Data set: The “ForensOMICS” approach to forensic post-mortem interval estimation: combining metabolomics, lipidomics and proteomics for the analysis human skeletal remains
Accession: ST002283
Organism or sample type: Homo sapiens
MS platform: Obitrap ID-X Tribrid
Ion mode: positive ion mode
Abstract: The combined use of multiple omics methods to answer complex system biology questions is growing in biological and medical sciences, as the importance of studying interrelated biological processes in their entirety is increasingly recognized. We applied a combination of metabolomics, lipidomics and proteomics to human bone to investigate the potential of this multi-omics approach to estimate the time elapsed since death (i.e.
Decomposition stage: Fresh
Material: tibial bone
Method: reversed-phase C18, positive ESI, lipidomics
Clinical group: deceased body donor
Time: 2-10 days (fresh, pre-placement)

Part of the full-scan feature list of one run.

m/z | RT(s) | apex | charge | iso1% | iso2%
407.3369 | 539 | 2.4e5 | - | - | -
827.6302 | 539 | 2.4e5 | - | - | -
632.5971 | 540 | 4.7e5 | - | - | -
871.6185 | 540 | 3.6e5 | - | - | -
469.8626 | 540 | 3.5e5 | - | - | -
806.6434 | 540 | 3.2e5 | 2 | 86 | -
554.3920 | 540 | 2.8e5 | - | - | -
855.6666 | 540 | 2.4e5 | - | - | -
413.3116 | 541 | 5.5e5 | - | - | -
788.5845 | 541 | 3.1e5 | - | - | -
710.5917 | 541 | 3.0e5 | - | - | -
768.6337 | 542 | 3.7e5 | - | - | -
795.6095 | 542 | 9.5e5 | 1 | 55 | -
736.6080 | 542 | 3.7e5 | 1 | 56 | -
879.7448 | 543 | 6.1e5 | - | - | -
782.6854 | 543 | 5.6e5 | 1 | 38 | -
745.6528 | 543 | 3.7e5 | - | - | -
992.8048 | 543 | 2.9e5 | - | - | -
498.4303 | 543 | 8.8e5 | 1 | 32 | -
787.5998 | 543 | 6.2e5 | 1 | 76 | -
721.5732 | 543 | 5.3e5 | - | - | -
861.7344 | 543 | 4.5e5 | - | - | -
760.5404 | 543 | 3.8e5 | 1 | 46 | -
1015.7988 | 543 | 3.2e5 | 1 | 89 | -
800.6602 | 543 | 3.0e5 | - | - | -
1141.8211 | 543 | 3.0e5 | - | - | -
921.6894 | 543 | 2.9e5 | - | - | -
845.7093 | 543 | 2.4e5 | - | - | -
940.7787 | 544 | 9.5e5 | - | - | -
834.6137 | 544 | 8.6e5 | - | - | -
1124.8222 | 544 | 8.1e5 | - | - | -
819.6315 | 544 | 7.8e5 | 1 | 47 | -
874.7110 | 544 | 7.8e5 | 1 | 59 | -
689.5235 | 544 | 5.1e5 | - | - | -
808.7018 | 544 | 5.0e5 | - | - | -
880.6135 | 544 | 4.3e5 | - | - | -
922.6659 | 544 | 3.5e5 | - | - | -
572.4626 | 544 | 3.3e5 | - | - | -
1185.8469 | 544 | 3.3e5 | - | - | -
773.6171 | 544 | 2.9e5 | - | - | -
673.5277 | 544 | 2.8e5 | - | - | -
1001.8179 | 544 | 2.8e5 | - | - | -
660.5154 | 544 | 2.7e5 | - | - | -
716.6178 | 544 | 2.6e5 | - | - | -
724.6111 | 544 | 2.4e5 | - | - | -
876.7257 | 545 | 1.3e6 | - | - | -
922.7679 | 545 | 1.1e6 | 1 | 62 | -
845.6460 | 545 | 8.8e5 | - | - | -
690.6023 | 545 | 8.8e5 | 1 | 37 | -
744.6491 | 545 | 7.8e5 | - | - | -
1168.8483 | 545 | 6.7e5 | - | - | -
953.7417 | 545 | 5.8e5 | - | - | -
822.6800 | 545 | 5.8e5 | - | - | -
993.7460 | 545 | 5.6e5 | - | - | -
667.5272 | 545 | 5.6e5 | 1 | 36 | -
794.6488 | 545 | 5.6e5 | 1 | 61 | -
816.6393 | 545 | 5.5e5 | - | - | -
881.6815 | 545 | 4.9e5 | - | - | -
927.7254 | 545 | 4.6e5 | - | - | -
1097.7941 | 545 | 3.5e5 | - | - | -
549.0617 | 545 | 3.4e5 | - | - | -
1053.7685 | 545 | 3.3e5 | - | - | -
902.6273 | 545 | 3.3e5 | - | - | -
964.8183 | 545 | 3.2e5 | - | - | -
838.7061 | 545 | 3.0e5 | - | - | -
866.5980 | 545 | 2.8e5 | - | - | -
480.3894 | 545 | 2.7e5 | - | - | -
997.7856 | 545 | 2.5e5 | - | - | -
903.7445 | 545 | 1.0e6 | - | - | -
771.6383 | 545 | 6.4e5 | - | - | -
923.6370 | 545 | 5.2e5 | - | - | -
750.6238 | 545 | 3.1e5 | - | - | -
646.9700 | 545 | 2.8e5 | - | - | -
528.4374 | 545 | 2.7e5 | - | - | -
881.7600 | 545 | 2.7e5 | - | - | -
961.8245 | 545 | 2.5e5 | - | - | -
656.5302 | 545 | 2.4e5 | - | - | -
844.0833 | 546 | 5.5e5 | - | - | -
1187.0193 | 546 | 2.8e5 | - | - | -
909.6196 | 546 | 2.5e5 | 2 | 94 | -
586.5400 | 546 | 4.7e5 | - | - | -
591.4954 | 546 | 4.7e5 | - | - | -
898.7676 | 546 | 3.6e5 | 1 | 80 | -
685.4983 | 546 | 3.3e5 | - | - | -
854.7032 | 547 | 2.7e5 | - | - | -
531.4764 | 548 | 3.2e5 | - | - | -
475.4145 | 548 | 1.2e6 | 1 | 36 | -
646.5760 | 548 | 1.2e6 | 1 | 51 | -
576.5340 | 548 | 1.2e6 | - | - | -
900.7267 | 548 | 7.6e5 | 1 | 72 | -
756.6335 | 548 | 6.6e5 | - | - | -
595.5288 | 548 | 5.6e5 | - | - | -
633.4847 | 548 | 3.8e5 | - | - | -
770.6499 | 548 | 3.4e5 | - | - | -
817.6760 | 548 | 3.2e5 | - | - | -
679.4813 | 548 | 2.9e5 | - | - | -
554.3912 | 548 | 2.4e5 | - | - | -
819.6308 | 549 | 1.2e6 | 1 | 40 | -
738.6235 | 549 | 1.1e6 | 1 | 50 | -
949.7876 | 549 | 1.0e6 | - | - | -
1080.7960 | 549 | 1.0e6 | - | - | -
754.6536 | 549 | 8.0e5 | 1 | 59 | -
843.5817 | 549 | 7.0e5 | 1 | 38 | -
796.6634 | 549 | 6.0e5 | 1 | 73 | -
815.0764 | 549 | 5.2e5 | - | - | -
622.5476 | 549 | 4.9e5 | - | - | -
941.7829 | 549 | 4.9e5 | - | - | -
923.6364 | 549 | 4.6e5 | - | - | -
907.6975 | 549 | 4.5e5 | - | - | -
674.6070 | 549 | 4.3e5 | - | - | -
866.0968 | 549 | 4.3e5 | - | - | -
745.6212 | 549 | 4.0e5 | - | - | -
735.0219 | 549 | 3.8e5 | - | - | -
408.3322 | 549 | 3.7e5 | - | - | -
968.1637 | 549 | 3.6e5 | - | - | -
1038.7765 | 549 | 3.6e5 | - | - | -
823.6819 | 549 | 3.5e5 | - | - | -
422.3480 | 549 | 3.5e5 | - | - | -
911.7305 | 549 | 3.5e5 | - | - | -
620.5601 | 549 | 3.4e5 | - | - | -
686.5033 | 549 | 3.4e5 | - | - | -
395.3562 | 549 | 3.4e5 | - | - | -
939.7646 | 549 | 3.2e5 | - | - | -
936.7850 | 549 | 3.1e5 | - | - | -
962.8024 | 549 | 3.0e5 | - | - | -
629.5504 | 549 | 2.9e5 | - | - | -
837.0896 | 549 | 2.5e5 | - | - | -
942.7390 | 549 | 2.4e5 | - | - | -
782.6845 | 550 | 5.9e5 | 1 | 35 | -
918.7364 | 550 | 4.6e5 | 1 | 60 | -
705.4974 | 550 | 4.0e5 | - | - | -
612.7600 | 550 | 2.6e5 | - | - | -
621.5444 | 551 | 1.1e6 | - | - | -
971.7678 | 551 | 4.7e5 | - | - | -
568.7345 | 551 | 4.5e5 | - | - | -
698.2541 | 551 | 1.4e6 | 1 | 60 | 47
845.6457 | 551 | 1.4e6 | 1 | 59 | -
780.6694 | 551 | 1.3e6 | 1 | 54 | -
967.7987 | 551 | 6.9e5 | - | - | -
808.7010 | 551 | 6.6e5 | 1 | 57 | -
944.7528 | 551 | 5.7e5 | 1 | 74 | -
813.6182 | 551 | 5.1e5 | - | - | -
832.6625 | 551 | 3.4e5 | - | - | -
986.7628 | 551 | 3.3e5 | - | - | -
951.7241 | 551 | 3.2e5 | - | - | -
933.7132 | 551 | 2.8e5 | - | - | -
660.5144 | 551 | 2.7e5 | - | - | -
698.6074 | 552 | 1.4e6 | 1 | 50 | -
845.7071 | 552 | 2.5e5 | - | - | -
558.4167 | 553 | 3.2e5 | - | - | -
966.7945 | 554 | 1.3e6 | - | - | -
972.7838 | 554 | 1.3e6 | - | - | -
766.6530 | 554 | 1.2e6 | - | - | -
804.6697 | 554 | 1.2e6 | 1 | 51 | -
977.8182 | 554 | 8.3e5 | - | - | -
960.7389 | 554 | 5.0e5 | 1 | 88 | -
776.6390 | 554 | 4.8e5 | - | - | -
894.7364 | 554 | 4.8e5 | 1 | 63 | -
464.3734 | 554 | 4.5e5 | - | - | -
992.8081 | 554 | 4.1e5 | - | - | -
938.7587 | 554 | 3.7e5 | - | - | -
806.6460 | 554 | 3.5e5 | 1 | 63 | -
946.1519 | 554 | 3.5e5 | - | - | -
1016.8087 | 554 | 3.2e5 | 1 | 68 | -
745.6525 | 554 | 3.1e5 | - | - | -
656.5816 | 554 | 2.8e5 | - | - | -
598.0846 | 554 | 2.8e5 | - | - | -
862.7117 | 554 | 2.6e5 | - | - | -
664.5866 | 555 | 1.2e6 | 1 | 46 | -
960.8188 | 555 | 1.1e6 | 1 | 58 | -
550.4185 | 555 | 5.3e5 | - | - | -
994.8256 | 555 | 5.2e5 | 1 | 65 | -
859.7199 | 555 | 5.2e5 | - | - | -
896.7506 | 555 | 4.0e5 | - | - | -
593.0878 | 555 | 3.7e5 | - | - | -
469.3608 | 555 | 3.6e5 | - | - | -
692.6181 | 555 | 3.5e5 | - | - | -
534.3865 | 555 | 2.8e5 | - | - | -
925.7070 | 555 | 2.6e5 | - | - | -
669.5417 | 555 | 2.4e5 | - | - | -
998.7997 | 555 | 7.9e5 | 1 | 77 | -
988.7783 | 555 | 5.1e5 | - | - | -
968.8063 | 555 | 4.5e5 | - | - | -
864.7256 | 555 | 2.9e5 | - | - | -
979.7578 | 555 | 2.5e5 | - | - | -
512.4458 | 556 | 1.0e6 | 1 | 44 | -
830.6857 | 556 | 9.4e5 | - | - | -
1000.8143 | 556 | 8.8e5 | 1 | 62 | -
767.6572 | 556 | 6.7e5 | - | - | -
802.6527 | 556 | 4.6e5 | 1 | 65 | -
1014.7942 | 556 | 4.0e5 | 1 | 73 | -
583.0752 | 556 | 3.5e5 | - | - | -
492.3636 | 556 | 3.2e5 | - | - | -
991.7975 | 556 | 3.2e5 | - | - | -
594.9461 | 556 | 2.9e5 | - | - | -
717.5194 | 556 | 2.8e5 | - | - | -
977.7422 | 556 | 2.8e5 | - | - | -
668.9827 | 556 | 2.7e5 | - | - | -
997.7870 | 556 | 2.7e5 | - | - | -
563.7366 | 556 | 2.6e5 | - | - | -
